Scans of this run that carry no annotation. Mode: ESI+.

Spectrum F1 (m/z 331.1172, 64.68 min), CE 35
299.165  100 | 225.162  97 | 253.142  81 | 281.157  77 | 238.007  75 | 271.158  68 | 211.120  58 | 303.267  40 | 243.174  38 | 284.219  33 | 313.205  30 | 285.188  28 | 192.826  23 | 239.042  23

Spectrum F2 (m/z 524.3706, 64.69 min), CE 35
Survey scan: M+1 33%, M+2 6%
506.428  100 | 507.454  85 | 184.065  14 | 490.387  5

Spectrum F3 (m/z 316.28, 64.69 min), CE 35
298.275  100 | 280.259  57 | 299.184  8 | 262.225  4

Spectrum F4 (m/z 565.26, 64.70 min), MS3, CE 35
341.443  100

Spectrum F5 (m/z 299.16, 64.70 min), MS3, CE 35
284.007  100 | 239.097  57 | 267.177  53 | 285.817  41 | 266.117  38 | 242.952  28 | 229.176  22 | 183.225  16 | 253.520  15 | 281.314  15 | 269.786  14 | 255.962  14 | 237.889  13 | 212.285  11

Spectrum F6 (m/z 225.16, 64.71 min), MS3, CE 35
197.150  100 | 210.072  54 | 194.135  36 | 196.208  12 | 195.187  12 | 182.101  4

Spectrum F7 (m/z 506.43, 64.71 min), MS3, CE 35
447.377  100 | 448.411  46 | 489.469  9 | 311.420  4

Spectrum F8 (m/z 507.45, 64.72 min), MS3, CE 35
448.381  100 | 394.430  6 | 181.063  4

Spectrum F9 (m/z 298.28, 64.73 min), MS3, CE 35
280.259  100 | 270.272  10 | 256.240  10 | 262.344  6 | 179.303  6 | 233.116  5

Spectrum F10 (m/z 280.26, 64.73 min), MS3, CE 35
262.471  100 | 250.353  52 | 147.029  46 | 137.047  28 | 154.111  21 | 80.063  20 | 92.835  19 | 236.192  19 | 194.147  17 | 234.237  15 | 95.069  15 | 99.847  14 | 260.146  11 | 118.739  10

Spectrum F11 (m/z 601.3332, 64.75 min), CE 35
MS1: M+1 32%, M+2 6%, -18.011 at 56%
583.172  100 | 575.056  12 | 451.333  8 | 565.019  8 | 515.148  8 | 584.105  6 | 503.317  5 | 199.228  5 | 473.162  5 | 517.581  5 | 333.260  5 | 353.957  5 | 526.969  5 | 586.342  4

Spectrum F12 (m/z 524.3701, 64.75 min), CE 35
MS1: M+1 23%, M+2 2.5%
506.417  100 | 184.056  13

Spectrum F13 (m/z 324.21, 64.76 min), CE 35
268.129  100

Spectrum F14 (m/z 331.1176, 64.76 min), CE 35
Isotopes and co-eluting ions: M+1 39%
301.257  100 | 273.090  93 | 181.138  58 | 300.321  22 | 305.128  21 | 269.066  17 | 315.224  16 | 302.104  15 | 154.857  14 | 153.074  10 | 287.310  10 | 165.144  10 | 247.033  8 | 245.118  8

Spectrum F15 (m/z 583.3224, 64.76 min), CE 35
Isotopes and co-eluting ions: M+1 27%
566.317  100 | 565.299  46 | 342.385  27 | 341.390  19

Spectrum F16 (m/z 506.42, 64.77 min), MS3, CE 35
447.287  100 | 311.418  7

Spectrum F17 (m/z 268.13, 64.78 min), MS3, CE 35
212.056  100 | 252.099  6

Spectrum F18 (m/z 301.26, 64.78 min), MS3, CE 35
273.307  100 | 269.118  97 | 286.308  57 | 245.216  48 | 240.993  36 | 274.471  31 | 181.214  20 | 259.071  16 | 147.013  10 | 263.944  10 | 121.033  9 | 250.968  7 | 166.942  6 | 222.996  5

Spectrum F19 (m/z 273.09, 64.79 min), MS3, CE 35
241.210  100 | 213.076  26 | 255.138  20 | 209.110  16 | 258.234  16 | 244.955  10 | 185.311  10 | 242.023  8 | 167.173  7 | 135.320  6 | 195.311  5 | 199.176  5 | 90.834  4

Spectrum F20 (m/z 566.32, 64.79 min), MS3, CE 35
342.444  100 | 341.352  37 | 479.443  5

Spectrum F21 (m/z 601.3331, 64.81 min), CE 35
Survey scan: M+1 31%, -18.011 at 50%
583.359  100 | 516.451  46 | 586.286  26 | 565.228  20 | 282.018  19 | 402.478  18 | 572.574  14 | 513.745  12 | 271.019  12 | 276.856  12 | 582.714  11 | 299.059  10 | 468.454  10 | 563.144  9

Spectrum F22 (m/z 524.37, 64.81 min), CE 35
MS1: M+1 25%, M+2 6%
506.526  100 | 184.005  14

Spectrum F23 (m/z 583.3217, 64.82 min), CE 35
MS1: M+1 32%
566.352  100 | 565.306  39 | 342.383  24 | 341.407  6

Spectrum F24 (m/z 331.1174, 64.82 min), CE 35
301.125  100 | 273.180  37 | 181.148  28 | 287.270  24 | 315.235  16 | 245.293  11 | 269.199  10 | 305.165  10 | 297.042  9 | 283.310  9 | 284.112  7 | 207.156  7 | 240.953  6 | 286.044  6

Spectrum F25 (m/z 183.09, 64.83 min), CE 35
165.007  100 | 146.846  43 | 128.985  9 | 141.887  6

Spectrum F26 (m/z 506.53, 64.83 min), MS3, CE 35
447.329  100 | 339.081  19 | 311.477  16 | 181.067  9 | 467.432  5

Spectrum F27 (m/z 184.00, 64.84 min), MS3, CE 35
85.830  100 | 124.984  73 | 166.124  28 | 59.776  16

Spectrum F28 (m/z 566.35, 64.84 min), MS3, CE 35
342.456  100 | 341.409  26 | 548.343  5

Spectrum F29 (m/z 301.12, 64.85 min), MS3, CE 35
273.101  100 | 269.218  65 | 241.056  20 | 151.097  8 | 283.276  6 | 223.178  6 | 286.006  6

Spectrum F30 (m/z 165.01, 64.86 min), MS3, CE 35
146.752  100 | 128.980  20 | 137.145  10

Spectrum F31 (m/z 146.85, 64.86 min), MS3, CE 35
128.741  100 | 68.889  70 | 102.984  19

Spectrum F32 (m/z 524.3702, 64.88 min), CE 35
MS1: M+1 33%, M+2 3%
506.456  100 | 184.077  19

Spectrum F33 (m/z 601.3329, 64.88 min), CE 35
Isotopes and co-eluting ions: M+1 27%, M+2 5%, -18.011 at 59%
338.857  100 | 468.219  65 | 517.386  57 | 555.847  51 | 546.745  42 | 339.817  20

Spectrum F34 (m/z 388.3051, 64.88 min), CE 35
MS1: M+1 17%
311.152  100 | 329.278  95 | 209.151  84 | 144.947  75 | 370.212  51 | 371.171  48 | 227.127  31 | 328.370  14 | 360.123  13 | 358.189  12 | 379.815  12 | 269.115  11 | 356.040  10 | 255.057  10

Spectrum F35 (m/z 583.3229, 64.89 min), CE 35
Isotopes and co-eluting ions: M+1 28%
566.249  100 | 342.412  25 | 565.326  22 | 341.258  9 | 567.299  5

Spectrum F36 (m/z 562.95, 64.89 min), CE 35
544.466  100 | 554.054  63 | 409.302  40 | 308.008  36 | 545.310  35 | 535.489  26 | 526.359  26 | 520.865  24 | 513.533  23 | 530.147  21 | 531.912  20 | 343.231  19 | 214.104  17 | 416.227  17

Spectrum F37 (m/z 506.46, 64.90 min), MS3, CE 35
447.374  100 | 163.042  5

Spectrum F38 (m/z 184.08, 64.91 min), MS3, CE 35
86.024  100

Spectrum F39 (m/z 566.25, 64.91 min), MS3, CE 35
342.402  100 | 341.439  68

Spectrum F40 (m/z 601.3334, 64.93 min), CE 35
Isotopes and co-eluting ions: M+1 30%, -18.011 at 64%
584.095  100 | 586.948  34 | 342.420  34 | 580.569  28 | 261.183  23 | 527.916  21 | 384.905  20 | 592.942  16 | 569.455  14 | 573.855  13 | 543.557  13 | 401.217  12 | 438.187  12 | 560.707  12

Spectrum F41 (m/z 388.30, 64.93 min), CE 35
329.236  100 | 311.270  67 | 209.137  53 | 144.939  52 | 370.240  48 | 191.028  40 | 227.139  36 | 371.334  30 | 221.063  13 | 357.313  10 | 352.299  10 | 223.262  9 | 144.082  8 | 339.051  7

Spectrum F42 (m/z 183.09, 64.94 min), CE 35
165.019  100 | 146.933  42 | 141.874  12 | 128.931  9

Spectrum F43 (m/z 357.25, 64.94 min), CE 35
339.225  100 | 321.210  10 | 325.138  5 | 329.200  5

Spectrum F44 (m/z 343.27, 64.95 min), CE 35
325.294  100

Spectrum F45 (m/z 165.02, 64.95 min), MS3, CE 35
146.930  100 | 129.022  19 | 137.075  7 | 98.943  4

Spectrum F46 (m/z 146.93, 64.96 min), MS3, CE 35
68.922  100 | 128.846  50 | 111.029  40

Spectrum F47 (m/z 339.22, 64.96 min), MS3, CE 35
321.204  100 | 297.335  10 | 245.347  7 | 149.093  6 | 311.320  6 | 119.059  5

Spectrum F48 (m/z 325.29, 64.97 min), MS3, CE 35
307.398  100 | 247.391  26 | 297.296  16 | 279.334  15 | 207.001  14 | 255.076  11 | 109.044  9 | 243.260  8 | 211.324  7 | 269.134  7 | 197.384  6 | 155.057  5 | 201.217  5 | 203.311  5

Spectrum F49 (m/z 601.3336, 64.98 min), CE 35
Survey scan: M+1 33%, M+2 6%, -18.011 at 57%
583.708  100 | 556.087  48 | 528.157  24 | 519.779  23 | 584.707  21 | 568.503  20 | 589.801  19 | 585.763  17 | 459.709  17 | 504.318  16 | 206.078  15 | 517.172  14 | 491.468  13 | 194.171  12

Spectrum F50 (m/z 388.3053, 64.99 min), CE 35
329.218  100 | 311.134  82 | 209.188  69 | 370.252  55 | 144.989  51 | 371.293  37 | 227.179  18 | 235.182  15 | 180.829  12 | 357.274  10 | 378.762  10 | 373.348  10 | 339.303  10 | 254.940  10

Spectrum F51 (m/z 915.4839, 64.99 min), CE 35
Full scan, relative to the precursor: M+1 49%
624.509  100 | 606.333  60 | 897.274  41 | 444.432  29 | 462.459  22 | 292.132  15 | 881.418  12 | 300.351  12 | 390.265  9 | 567.660  8 | 552.637  8 | 414.415  6 | 735.783  6 | 847.293  5

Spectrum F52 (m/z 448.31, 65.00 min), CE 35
430.301  100 | 412.349  6

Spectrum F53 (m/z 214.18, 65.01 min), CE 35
197.025  100 | 179.035  59 | 161.095  29 | 196.212  26

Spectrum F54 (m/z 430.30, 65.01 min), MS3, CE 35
412.304  100 | 337.281  69 | 355.335  38 | 319.378  30 | 388.255  11 | 409.180  10 | 250.058  7 | 241.412  6

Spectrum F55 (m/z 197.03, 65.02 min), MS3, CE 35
179.060  100 | 161.051  60 | 104.987  6 | 137.184  6

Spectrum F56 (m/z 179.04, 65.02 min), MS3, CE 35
161.025  100 | 133.095  9 | 120.963  8 | 135.179  6 | 118.889  5 | 96.986  4

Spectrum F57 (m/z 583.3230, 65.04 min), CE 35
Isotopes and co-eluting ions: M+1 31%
565.345  100

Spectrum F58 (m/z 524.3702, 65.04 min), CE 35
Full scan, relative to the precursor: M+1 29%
507.461  100 | 506.532  53 | 184.140  12

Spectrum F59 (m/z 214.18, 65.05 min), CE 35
197.173  100 | 179.075  61 | 161.056  32

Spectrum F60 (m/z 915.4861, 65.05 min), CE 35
624.445  100 | 897.259  68 | 282.293  60 | 606.403  60 | 462.278  47 | 444.415  39 | 885.045  27 | 426.367  25 | 300.254  19 | 753.451  18 | 379.377  15 | 789.729  14 | 453.802  10 | 684.416  10

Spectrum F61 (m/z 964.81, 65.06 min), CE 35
906.988  100 | 931.420  77 | 878.624  47 | 906.186  46 | 946.687  33 | 934.807  29 | 800.071  28 | 866.561  19 | 902.894  17 | 651.144  16 | 602.154  16 | 932.927  14 | 891.393  11 | 824.624  10

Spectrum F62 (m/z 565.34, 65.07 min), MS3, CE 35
341.358  100 | 421.270  5

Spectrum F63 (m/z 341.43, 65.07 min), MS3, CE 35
193.070  100 | 285.073  93 | 199.156  86 | 151.024  78 | 201.219  69 | 123.021  60 | 215.186  43 | 227.914  36 | 120.945  15

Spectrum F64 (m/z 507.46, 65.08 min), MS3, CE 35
448.382  100 | 447.421  18 | 489.221  15 | 311.479  8 | 185.125  6 | 268.321  5 | 399.688  5 | 312.459  5 | 348.256  5 | 255.293  4

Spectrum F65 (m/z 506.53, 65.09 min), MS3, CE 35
447.320  100 | 448.433  57 | 312.009  8 | 489.336  5 | 461.793  5 | 429.123  4

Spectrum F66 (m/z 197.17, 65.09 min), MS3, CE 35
179.143  100 | 161.154  67 | 133.170  8

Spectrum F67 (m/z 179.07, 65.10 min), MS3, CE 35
161.070  100 | 121.084  8 | 80.929  6 | 95.040  6 | 133.050  5

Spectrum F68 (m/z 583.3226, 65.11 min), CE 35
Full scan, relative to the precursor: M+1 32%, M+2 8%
565.206  100

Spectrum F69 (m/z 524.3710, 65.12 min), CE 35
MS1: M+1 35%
507.474  100 | 506.483  40 | 184.168  11

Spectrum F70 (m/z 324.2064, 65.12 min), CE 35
268.196  100

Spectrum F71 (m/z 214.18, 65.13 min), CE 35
197.046  100 | 179.068  49 | 161.040  25 | 196.095  20

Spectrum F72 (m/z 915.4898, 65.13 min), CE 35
897.399  100 | 606.413  99 | 848.152  59 | 624.693  29 | 761.378  25 | 282.238  21 | 547.914  10

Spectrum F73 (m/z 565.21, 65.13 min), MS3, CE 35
341.375  100 | 493.081  5

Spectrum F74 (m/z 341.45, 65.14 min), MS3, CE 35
327.465  100 | 215.265  66 | 267.233  51 | 191.265  37 | 226.183  28 | 265.385  25

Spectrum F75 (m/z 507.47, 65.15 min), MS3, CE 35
448.387  100 | 323.930  10 | 489.462  6

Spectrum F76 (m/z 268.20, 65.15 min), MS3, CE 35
212.075  100 | 252.076  6

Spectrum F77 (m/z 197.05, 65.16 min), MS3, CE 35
179.075  100 | 161.057  50

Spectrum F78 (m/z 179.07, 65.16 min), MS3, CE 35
161.080  100 | 133.052  10 | 80.825  7 | 134.956  7 | 121.040  6 | 119.051  6 | 151.294  5

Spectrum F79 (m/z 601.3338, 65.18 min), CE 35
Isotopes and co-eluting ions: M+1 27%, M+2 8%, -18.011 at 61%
583.114  100 | 516.090  32 | 584.274  20 | 527.435  18 | 360.225  16 | 464.199  13 | 565.223  13 | 540.420  12 | 301.317  9 | 452.310  8 | 515.081  8 | 519.281  7 | 302.182  7 | 359.326  6

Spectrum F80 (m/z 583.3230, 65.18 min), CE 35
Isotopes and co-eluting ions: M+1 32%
565.392  100 | 564.729  12

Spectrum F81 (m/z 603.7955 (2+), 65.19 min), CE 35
915.411  100 | 624.529  35 | 274.166  32 | 291.971  28 | 585.354  25 | 558.638  17 | 567.217  14 | 513.931  13 | 745.021  12 | 490.549  12 | 191.164  12 | 529.098  8 | 462.186  8 | 470.467  7

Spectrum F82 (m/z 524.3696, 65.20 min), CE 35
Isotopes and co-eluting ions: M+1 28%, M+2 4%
507.494  100 | 506.402  48 | 184.080  13

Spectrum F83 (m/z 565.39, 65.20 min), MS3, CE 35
341.440  100 | 411.597  5

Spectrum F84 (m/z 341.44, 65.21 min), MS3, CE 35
285.341  100 | 123.135  27 | 110.991  23 | 265.295  18 | 159.070  17 | 250.999  17 | 215.257  13 | 105.109  10 | 135.328  9

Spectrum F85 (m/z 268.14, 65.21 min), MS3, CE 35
212.111  100 | 252.159  5

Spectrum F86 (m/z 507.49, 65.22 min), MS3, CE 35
448.373  100 | 447.635  57 | 436.050  11 | 481.105  10 | 496.578  9 | 296.520  7 | 353.380  7 | 489.499  6

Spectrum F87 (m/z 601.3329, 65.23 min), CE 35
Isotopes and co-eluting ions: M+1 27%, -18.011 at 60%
583.381  100 | 582.673  23 | 511.387  22 | 419.889  13 | 565.374  12 | 536.773  12 | 359.406  12 | 560.224  10 | 498.364  10 | 304.211  10 | 513.380  8 | 340.292  7 | 411.039  6 | 527.432  6

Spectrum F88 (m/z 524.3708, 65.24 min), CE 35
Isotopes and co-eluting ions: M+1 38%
506.430  100 | 184.003  8

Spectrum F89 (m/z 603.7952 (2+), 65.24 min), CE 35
893.345  100 | 915.384  58 | 158.762  58 | 256.317  34 | 273.977  30 | 624.473  21 | 841.292  15 | 291.841  15

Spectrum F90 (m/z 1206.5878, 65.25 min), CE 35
915.451  100 | 624.439  50 | 565.262  40 | 547.503  17 | 801.114  16 | 606.349  15 | 745.249  12 | 673.217  12 | 691.374  8 | 570.550  6 | 897.446  6

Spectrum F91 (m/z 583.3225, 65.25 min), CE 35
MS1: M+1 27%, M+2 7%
566.358  100 | 565.279  61 | 342.394  38 | 341.303  19 | 568.052  5 | 568.655  4

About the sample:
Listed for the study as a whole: food metagenome, blank sample
MS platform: LTQ-FT (Thermo Fisher Scientific)
Run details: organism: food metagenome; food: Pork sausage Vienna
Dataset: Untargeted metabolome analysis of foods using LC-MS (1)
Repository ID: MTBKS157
